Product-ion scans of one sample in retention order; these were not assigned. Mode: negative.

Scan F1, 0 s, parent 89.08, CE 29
88.75 100

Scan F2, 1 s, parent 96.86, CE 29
52.76 4
96.71 100

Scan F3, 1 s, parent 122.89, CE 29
59.03 5
59.88 2
77.99 2
79.14 4
92.93 4
93.73 4
103.86 3
104.74 5
105.99 3
122.96 100

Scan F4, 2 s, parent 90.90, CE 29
89.05 1
90.91 100

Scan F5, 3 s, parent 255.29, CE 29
142.98 3
160.94 5
170.74 2
178.83 3
190.89 2
192.98 10
194.37 2
195.03 4
197.87 6
211.40 15
212.79 8
216.82 3
225.25 9
227.25 12
228.17 7
230.89 2
234.52 4
236.08 90
237.18 67
238.16 6
255.32 100

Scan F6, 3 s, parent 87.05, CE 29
85.82 10
86.69 100

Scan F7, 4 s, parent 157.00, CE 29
111.03 1
112.80 8
139.01 4
156.93 100

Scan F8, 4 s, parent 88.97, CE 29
87.83 6
88.77 100

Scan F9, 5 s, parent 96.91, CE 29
52.75 4
96.75 100

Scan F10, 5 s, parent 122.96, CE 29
58.73 7
59.86 5
61.71 3
75.71 2
77.72 10
92.89 5
93.89 6
94.78 2
104.67 17
105.77 2
122.92 100

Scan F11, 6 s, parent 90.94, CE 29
72.91 1
88.73 1
90.77 100

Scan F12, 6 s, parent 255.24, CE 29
120.64 3
169.34 10
171.14 2
173.03 1
183.12 7
185.64 5
192.13 7
210.12 14
211.18 6
212.19 6
212.84 5
225.05 2
227.30 6
232.90 5
233.99 5
234.60 1
235.88 5
236.98 47
238.41 5
240.84 9
241.68 4
255.07 100

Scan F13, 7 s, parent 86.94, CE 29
85.90 11
86.78 100

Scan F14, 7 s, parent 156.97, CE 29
110.92 1
112.92 4
114.02 1
128.89 1
139.07 3
156.91 100

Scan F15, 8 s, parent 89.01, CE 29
58.99 1
88.69 100

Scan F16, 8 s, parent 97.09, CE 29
52.77 3
96.71 100

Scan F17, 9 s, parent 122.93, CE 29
58.76 4
59.66 6
77.64 3
79.77 6
92.87 4
93.97 6
103.90 12
104.94 8
105.68 3
107.98 2
122.82 100

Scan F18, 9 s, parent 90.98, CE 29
58.91 1
87.93 1
88.93 1
90.73 100

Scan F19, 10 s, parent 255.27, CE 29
96.73 3
171.09 3
179.31 4
194.03 9
196.99 4
209.97 2
211.09 16
212.20 3
212.83 3
224.91 5
227.01 7
228.57 3
230.78 3
232.04 6
236.23 3
237.06 40
238.05 7
242.55 4
255.28 100

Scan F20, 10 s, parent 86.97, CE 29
85.76 9
86.81 100

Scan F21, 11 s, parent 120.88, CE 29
91.85 3
92.72 13
100.98 1
102.87 5
120.98 100

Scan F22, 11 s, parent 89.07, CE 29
70.98 1
88.81 100

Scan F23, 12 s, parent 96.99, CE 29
52.69 4
96.72 100

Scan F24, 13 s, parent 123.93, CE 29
59.93 3
61.76 100
79.52 84
80.90 2
91.88 4
92.87 4
103.89 4
104.74 18
105.76 4
123.85 72

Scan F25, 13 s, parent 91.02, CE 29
73.87 1
88.71 2
90.74 100

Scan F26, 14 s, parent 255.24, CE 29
125.04 4
139.00 4
148.79 3
168.08 3
185.37 2
192.27 9
193.12 7
194.96 3
196.12 3
209.83 2
210.88 2
211.95 8
218.16 5
225.21 2
228.24 2
234.37 4
236.09 3
236.99 42
238.06 15
240.68 16
241.90 3
251.58 5
255.26 100

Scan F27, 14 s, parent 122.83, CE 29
58.81 5
93.90 6
103.82 5
104.89 8
122.80 100

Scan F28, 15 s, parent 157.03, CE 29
96.87 1
110.84 1
112.89 6
113.91 1
117.06 1
137.85 1
138.95 3
156.85 100

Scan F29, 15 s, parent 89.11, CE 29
70.89 1
88.75 100

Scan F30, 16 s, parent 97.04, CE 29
52.62 4
96.86 100

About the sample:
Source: Nicotiana tabacum
Sample: strain: White Burley; method: LC-MS negative ion mode, Thermo LTQ; material: leaf
Data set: M-CMV infected Nicotiana tabacum
Repository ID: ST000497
